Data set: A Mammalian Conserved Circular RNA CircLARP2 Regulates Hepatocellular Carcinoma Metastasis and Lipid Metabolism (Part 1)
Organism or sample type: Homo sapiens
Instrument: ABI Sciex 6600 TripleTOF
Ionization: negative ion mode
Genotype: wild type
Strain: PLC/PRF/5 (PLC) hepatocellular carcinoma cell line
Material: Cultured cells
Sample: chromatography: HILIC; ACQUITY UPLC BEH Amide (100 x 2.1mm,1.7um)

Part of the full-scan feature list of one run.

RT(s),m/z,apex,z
616,134.894,1.0e3,-
617,250.147,1.1e3,-
618,119.947,1.1e3,-
618,248.971,3.5e3,-
618,283.263,2.9e3,-
619,138.019,1.7e3,1
619,152.035,9.8e2,-
620,219.177,1.4e3,-
620,250.144,1.2e3,-
621,158.126,1.0e3,-
622,94.980,7.5e3,-
623,255.232,3.4e3,1
623,154.947,2.9e3,-
623,119.017,1.5e3,-
624,114.935,1.3e3,-
624,188.938,1.3e3,-
625,199.171,1.8e3,-
628,219.174,1.6e3,-
628,146.965,5.0e3,-
628,154.948,3.3e3,-
629,136.936,1.9e3,-
629,119.017,1.4e3,-
630,233.154,3.0e3,-
630,185.154,2.3e3,-
630,265.148,1.9e3,-
630,250.146,1.3e3,-
631,119.946,1.2e3,-
631,119.016,1.4e3,-
631,158.126,1.4e3,-
631,152.034,1.3e3,-
631,248.969,3.3e3,-
631,227.202,1.0e3,-
632,196.010,1.1e3,-
632,114.935,1.6e3,-
632,117.928,1.2e3,-
632,78.966,1.0e3,-
633,135.972,2.8e3,-
633,77.969,1.3e3,-
633,117.926,1.2e3,-
634,250.143,1.6e3,-
